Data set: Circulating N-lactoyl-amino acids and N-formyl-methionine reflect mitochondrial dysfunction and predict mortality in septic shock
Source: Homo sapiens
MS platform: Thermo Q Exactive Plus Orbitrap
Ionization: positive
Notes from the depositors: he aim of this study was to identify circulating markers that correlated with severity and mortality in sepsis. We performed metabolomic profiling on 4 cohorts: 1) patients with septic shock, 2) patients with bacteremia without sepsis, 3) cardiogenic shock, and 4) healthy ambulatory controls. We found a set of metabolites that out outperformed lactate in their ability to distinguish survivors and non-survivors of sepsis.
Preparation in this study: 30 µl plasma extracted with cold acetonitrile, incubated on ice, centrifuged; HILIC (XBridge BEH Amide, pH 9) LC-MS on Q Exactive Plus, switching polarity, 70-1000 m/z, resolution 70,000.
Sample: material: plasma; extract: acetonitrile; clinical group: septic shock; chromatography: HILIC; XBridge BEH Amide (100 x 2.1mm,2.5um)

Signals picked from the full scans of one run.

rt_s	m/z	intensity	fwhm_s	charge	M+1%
365	856.862	3.0e5	7	-	-
365	459.948	2.7e5	20	-	-
365	313.143	2.2e5	9	-	-
366	270.977	1.3e6	36	-	-
366	198.085	1.0e6	5	-	-
366	220.067	1.0e6	5	-	-
366	668.894	1.0e6	16	-	-
366	492.907	9.5e5	20	-	-
366	438.916	9.4e5	21	-	-
366	586.891	8.9e5	18	-	-
366	148.060	8.5e5	5	-	-
366	504.888	7.3e5	13	-	-
366	296.009	7.0e5	5	-	-
366	226.976	5.0e5	34	-	-
366	356.913	4.5e5	16	-	-
366	563.431	4.3e5	20	-	-
366	520.945	4.0e5	14	-	-
366	318.901	3.6e5	10	-	-
366	686.937	3.5e5	16	-	-
366	400.903	2.9e5	14	-	-
366	803.879	2.6e5	7	-	-
366	488.943	2.6e5	11	-	-
366	340.882	2.2e5	7	-	-
366	171.149	2.0e5	9	-	-
366	524.953	1.7e5	10	-	-
367	160.133	1.4e6	6	-	-
367	750.897	1.0e6	21	1	19
367	697.915	9.7e5	20	-	-
367	574.911	9.5e5	21	-	-
367	738.917	9.1e5	22	-	-
367	520.920	8.8e5	20	-	-
367	274.911	8.1e5	13	-	-
367	646.912	7.9e5	18	-	-
367	294.939	5.8e5	23	-	-
367	542.927	4.8e5	20	-	-
367	791.898	4.7e5	17	-	-
367	564.909	4.6e5	22	-	-
367	481.931	4.5e5	18	-	-
367	639.874	3.2e5	9	-	-
367	938.863	2.8e5	8	-	-
367	498.955	2.5e5	10	-	-
367	730.893	2.5e5	13	-	-
367	510.937	2.5e5	7	-	-
367	766.928	2.4e5	15	-	-
367	680.875	2.3e5	10	-	-
367	360.947	2.2e5	16	-	-
367	762.878	2.1e5	9	-	-
367	598.872	2.1e5	10	-	-
367	892.919	2.0e5	7	-	-
367	669.396	1.6e5	13	-	-
368	832.900	1.2e6	21	1	24
368	820.920	9.0e5	20	-	-
368	902.922	8.1e5	13	-	-
368	104.956	7.8e5	29	-	-
368	850.442	6.6e5	10	-	-
368	728.915	6.3e5	22	-	-
368	186.909	3.8e5	33	-	-
368	780.419	3.8e5	26	-	-
368	106.972	3.6e5	29	-	-
368	698.417	3.5e5	18	-	-
368	885.882	3.2e5	15	-	-
368	844.881	2.9e5	17	-	-
368	481.916	2.9e5	11	-	-
368	862.422	2.9e5	17	-	-
368	128.904	2.7e5	28	-	-
368	870.939	2.2e5	15	-	-
368	651.852	2.0e5	7	-	-
368	459.921	1.6e5	9	-	-
369	592.453	1.0e6	11	-	-
369	268.852	5.3e5	33	-	-
369	809.441	4.7e5	25	-	-
369	715.958	4.5e5	21	-	-
369	873.902	4.3e5	18	-	-
369	105.008	3.5e5	9	-	-
369	944.424	3.0e5	17	-	-
369	169.980	2.9e5	20	-	-
369	908.984	2.9e5	8	-	-
369	269.062	2.6e5	13	-	-
369	926.884	2.5e5	13	-	-
369	436.963	2.2e5	10	-	-
369	104.408	2.2e5	11	-	-
369	188.398	2.0e5	8	-	-
370	660.964	9.8e5	23	-	-
370	105.029	7.3e5	11	-	-
370	563.933	7.3e5	18	-	-
370	645.435	7.0e5	13	-	-
370	602.922	6.7e5	20	-	-
370	269.149	5.6e5	13	-	-
370	187.082	4.1e5	9	-	-
370	212.972	3.3e5	28	-	-
370	271.422	2.8e5	7	-	-
370	266.608	2.6e5	10	-	-
370	616.413	2.4e5	17	-	-
370	71.657	2.2e5	10	-	-
372	849.941	1.4e6	16	1	16
372	228.022	1.2e6	14	-	-
372	518.966	1.1e6	26	-	-
372	779.918	1.0e6	18	-	-
372	633.454	1.0e6	11	2	44
372	931.944	9.2e5	17	-	-
372	756.459	8.8e5	13	2	57
372	867.483	8.4e5	9	2	155
372	809.943	8.3e5	10	-	-
372	469.448	7.3e5	10	2	31
372	838.462	6.9e5	13	-	-
372	742.968	6.3e5	14	-	-
372	172.980	5.8e5	36	-	-
372	727.438	5.7e5	22	-	-
372	950.961	5.6e5	20	-	-
372	810.917	5.3e5	22	-	-
372	896.503	4.7e5	8	-	-
372	984.925	4.4e5	18	-	-
372	868.958	4.3e5	8	-	-
372	351.030	4.2e5	8	-	-
372	932.445	3.7e5	13	-	-
372	903.424	3.4e5	9	-	-
372	399.927	3.2e5	21	-	-
372	93.667	3.2e5	7	-	-
372	546.955	3.1e5	16	-	-
372	788.935	3.0e5	15	-	-
372	824.970	2.8e5	15	-	-
372	925.523	2.3e5	7	-	-
372	974.923	1.7e5	11	-	-
373	855.001	1.3e6	7	-	-
373	551.451	1.1e6	14	-	-
373	128.950	1.1e6	16	-	-
373	75.444	1.1e6	7	-	-
373	896.002	1.1e6	7	-	-
373	715.457	1.0e6	11	-	-
373	797.460	7.5e5	11	-	-
373	78.107	7.3e5	6	-	-
373	90.977	7.0e5	36	-	-
373	937.004	6.4e5	7	2	62
373	84.556	6.1e5	7	-	-
373	251.983	5.2e5	34	-	-
373	87.218	5.0e5	8	-	-
373	843.520	4.4e5	7	-	-
373	802.519	4.4e5	7	-	-
373	457.467	4.1e5	13	-	-
373	555.000	3.9e5	31	-	-
373	534.411	3.4e5	6	-	-
373	664.998	3.1e5	9	-	-
373	269.987	2.6e5	20	-	-
373	255.986	2.5e5	13	-	-
373	87.749	2.5e5	33	-	-
373	442.950	2.5e5	11	-	-
373	598.991	2.4e5	17	-	-
373	96.329	2.2e5	5	-	-
373	476.962	2.2e5	6	-	-
373	862.922	2.1e5	9	-	-
373	317.924	2.0e5	17	-	-
373	688.960	1.9e5	8	-	-
373	80.769	1.9e5	11	-	-
373	75.556	1.8e5	6	-	-
373	102.778	1.5e5	5	-	-
374	907.983	1.5e6	8	-	-
374	732.498	1.4e6	7	-	-
374	703.477	1.4e6	9	-	-
374	919.964	1.4e6	9	1	20
374	638.012	1.3e6	7	-	-
374	773.499	1.3e6	7	-	-
374	674.456	1.1e6	10	2	43
374	802.019	1.1e6	7	-	-
374	960.965	9.5e5	8	-	-
374	826.482	9.0e5	8	-	-
374	510.449	8.9e5	24	-	-
374	486.489	8.0e5	10	-	-
374	87.977	7.9e5	37	-	-
374	908.484	7.1e5	8	-	-
374	427.945	7.0e5	8	-	-
374	761.519	6.1e5	5	-	-
374	720.518	6.1e5	9	-	-
374	884.020	6.0e5	7	2	60
374	989.984	5.9e5	7	2	60
374	949.485	5.6e5	6	-	-
374	855.502	5.6e5	7	-	-
374	679.515	5.5e5	6	-	-
374	624.930	5.3e5	24	-	-
374	978.005	4.7e5	8	-	-
374	973.448	4.6e5	8	2	60
374	638.513	4.1e5	7	-	-
374	961.466	4.1e5	8	-	-
374	966.024	4.0e5	7	-	-
374	556.008	3.5e5	6	-	-
374	434.984	3.4e5	33	-	-
374	597.513	3.4e5	5	-	-
374	996.906	2.7e5	20	-	-
374	745.624	2.3e5	34	-	-
374	73.551	2.1e5	5	-	-
374	472.940	2.1e5	7	-	-
374	952.941	2.1e5	9	-	-
374	72.220	2.0e5	7	-	-
374	522.929	2.0e5	11	-	-
374	76.775	1.7e5	5	-	-
374	449.982	1.7e5	7	-	-
375	972.946	1.3e6	20	-	-
375	704.953	1.3e6	15	1	22
375	786.954	1.1e6	17	-	-
375	785.479	9.6e5	9	-	-
375	914.904	8.0e5	17	-	-
375	269.022	6.8e5	10	-	-
375	104.999	6.3e5	7	-	-
375	891.444	6.1e5	9	2	85
375	105.004	6.1e5	10	-	-
375	582.995	5.7e5	9	-	-
375	269.049	5.2e5	9	-	-
375	474.000	3.6e5	31	-	-
375	278.944	3.6e5	14	-	-
375	932.945	3.4e5	6	-	-
375	616.977	2.4e5	7	-	-
375	190.003	2.2e5	7	-	-
375	105.582	2.1e5	10	-	-
375	308.990	2.0e5	10	-	-
375	564.933	1.9e5	7	-	-
376	439.925	6.9e5	18	-	-
376	684.925	5.3e5	20	-	-
376	269.031	3.5e5	8	-	-
376	129.003	2.4e5	15	-	-
377	441.034	1.2e6	5	-	-
377	140.068	4.8e5	30	-	-
377	296.918	4.2e5	3	-	-
377	208.939	2.1e5	6	-	-
378	717.055	1.1e6	5	1	57
378	192.074	7.6e5	12	-	-
378	739.037	6.5e5	5	1	58
378	244.079	5.3e5	3	-	-
378	325.113	2.6e5	5	-	-
378	445.010	2.4e5	5	-	-
378	779.028	2.0e5	6	-	-
380	155.043	6.2e5	6	-	-
380	239.064	4.6e5	3	-	-
380	353.023	3.5e5	3	-	-
380	360.150	3.3e5	13	-	-
380	343.124	3.2e5	5	-	-
380	285.069	2.6e5	3	-	-
380	162.076	2.6e5	7	-	-
380	165.051	2.5e5	11	-	-
380	219.048	2.4e5	5	-	-
380	227.064	1.9e5	3	-	-
380	163.060	1.8e5	5	-	-
380	214.032	1.6e5	3	-	-
380	261.145	1.5e5	5	-	-
380	396.987	1.5e5	6	-	-
380	85.028	1.0e5	3	-	-
380	145.050	1.0e5	3	-	-
381	159.113	2.4e5	6	-	-
381	346.010	2.1e5	7	-	-
381	176.103	2.0e5	10	-	-
381	187.071	1.8e5	6	-	-
381	263.056	1.6e5	5	-	-
381	261.077	1.2e5	6	-	-
381	289.072	1.0e5	6	-	-
381	271.090	9.0e4	5	-	-
381	367.991	9.0e4	7	-	-
381	124.024	6.2e4	10	-	-
382	376.142	1.1e6	6	-	-
382	288.119	1.8e5	6	-	-
382	379.150	1.7e5	5	-	-
382	157.074	1.6e5	13	-	-
382	160.133	1.5e5	13	-	-
382	264.090	1.5e5	7	-	-
382	251.100	1.4e5	19	-	-
382	95.060	1.3e5	21	-	-
382	395.117	1.1e5	10	-	-
382	263.088	1.1e5	6	-	-
382	261.108	1.0e5	6	-	-
382	81.045	8.4e4	22	-	-
382	386.124	8.1e4	16	-	-
382	100.076	7.5e4	18	-	-
383	162.113	1.4e6	18	1	7
383	171.169	1.3e6	18	1	6
383	157.080	9.8e5	13	1	7
383	146.118	5.9e5	14	1	7
383	296.918	2.5e5	8	-	-
383	229.155	2.4e5	12	-	-
383	359.124	2.3e5	12	1	20
383	124.073	2.2e5	10	-	-
383	194.033	1.8e5	14	-	-
383	380.875	1.7e5	7	-	-
383	446.846	1.3e5	6	-	-
383	188.176	1.3e5	18	-	-
383	153.159	1.2e5	16	-	-
383	430.162	1.2e5	11	-	-
383	424.864	1.1e5	7	-	-
383	486.865	1.1e5	6	-	-
383	535.074	8.3e4	7	-	-
383	204.123	7.5e4	21	-	-
383	104.107	7.1e4	17	-	-
383	146.926	6.8e4	9	-	-
384	132.077	1.5e6	19	1	5
384	274.910	8.7e5	8	-	-
384	318.900	3.9e5	8	-	-
384	124.087	3.6e5	25	-	-
384	84.081	2.9e5	22	-	-
384	205.082	2.6e5	6	-	-
384	402.882	1.9e5	12	-	-
384	111.055	1.5e5	18	-	-
384	76.076	1.1e5	21	-	-
384	422.885	1.1e5	7	-	-
384	380.901	1.0e5	7	-	-
384	250.892	9.2e4	9	-	-
384	464.883	8.5e4	6	-	-
384	246.080	8.3e4	7	-	-
384	279.044	8.3e4	6	-	-
384	334.118	7.6e4	13	-	-
384	184.920	7.0e4	9	-	-
384	400.903	6.9e4	7	-	-
386	257.074	4.9e5	7	1	10
386	279.056	2.2e5	6	-	-
386	257.062	1.5e5	7	-	-
386	301.038	1.3e5	5	-	-
386	213.048	8.9e4	9	-	-
386	108.056	8.7e4	19	-	-
386	119.090	8.0e4	18	-	-
387	393.120	1.3e6	12	-	-
387	189.123	8.8e5	6	1	10
387	349.111	2.9e5	5	-	-
387	191.066	2.5e5	9	-	-
387	371.187	2.1e5	11	-	-
387	392.116	1.7e5	10	-	-
387	399.128	1.4e5	9	-	-
387	337.153	1.4e5	11	-	-
387	135.096	1.0e5	19	-	-
387	180.087	8.8e4	19	-	-
387	245.113	6.2e4	6	-	-
389	346.020	4.7e5	7	-	-
389	145.097	1.5e5	6	-	-
389	368.002	1.5e5	6	-	-
391	365.203	3.4e5	6	-	-
391	298.101	2.7e5	6	-	-
391	371.223	1.6e5	7	-	-
391	320.035	1.4e5	9	-	-
392	298.053	7.1e5	7	1	8
392	246.924	2.7e5	9	-	-
392	217.082	1.9e5	6	-	-
392	100.112	1.8e5	17	-	-
392	171.077	1.6e5	10	-	-
392	141.066	1.2e5	22	-	-
392	166.916	1.1e5	6	-	-
392	214.032	1.0e5	6	-	-
392	330.599	9.4e4	5	-	-
392	481.132	8.8e4	17	-	-
392	286.866	7.6e4	5	-	-
392	175.083	7.4e4	6	-	-
392	478.980	7.1e4	6	-	-
392	101.035	6.4e4	10	-	-
392	87.055	6.4e4	18	-	-
393	160.061	1.1e6	4	-	-
393	84.045	1.1e6	7	1	4
393	382.837	8.5e5	5	-	-
393	132.066	7.3e5	5	-	-
393	241.070	7.1e5	6	2	22
393	284.870	6.6e5	5	-	-
393	191.103	5.3e5	6	1	9
393	137.983	5.0e5	5	-	-
393	183.965	4.6e5	5	-	-
393	306.852	4.1e5	6	-	-
393	189.087	3.8e5	5	-	-
393	75.055	3.8e5	18	-	-
393	102.055	3.5e5	6	-	-
393	404.819	3.5e5	5	-	-
393	104.071	3.3e5	15	-	-
393	502.786	3.3e5	5	-	-
393	286.104	2.9e5	6	-	-
393	435.017	2.9e5	5	1	24
393	148.061	2.8e5	6	-	-
393	274.092	2.8e5	5	-	-
393	157.061	2.8e5	19	-	-
393	317.056	2.6e5	19	-	-
393	101.071	2.5e5	17	-	-
393	240.906	2.5e5	5	-	-
393	175.071	2.5e5	6	-	-
393	278.099	2.4e5	6	1	17
393	257.933	2.4e5	5	-	-
393	231.098	2.3e5	5	-	-
393	144.934	2.3e5	5	-	-
393	238.092	2.2e5	6	-	-
393	133.061	2.1e5	6	-	-
393	144.982	2.1e5	14	-	-
393	264.884	2.0e5	5	-	-
393	309.129	1.9e5	5	-	-
393	109.060	1.9e5	22	-	-
393	106.050	1.9e5	7	-	-
393	292.103	1.9e5	5	-	-
393	524.768	1.8e5	5	-	-
393	187.071	1.7e5	5	-	-
393	456.999	1.6e5	5	1	25
393	454.155	1.5e5	5	-	-
393	426.801	1.5e5	6	-	-
393	230.116	1.5e5	5	-	-
393	205.118	1.5e5	18	-	-
393	656.201	1.5e5	5	-	-
393	413.035	1.4e5	5	-	-
393	86.060	1.4e5	25	-	-
393	337.142	1.4e5	5	-	-
393	180.895	1.3e5	6	-	-
393	158.913	1.2e5	5	-	-
393	192.050	1.1e5	5	-	-
393	90.055	1.1e5	21	-	-
393	91.054	9.4e4	22	-	-
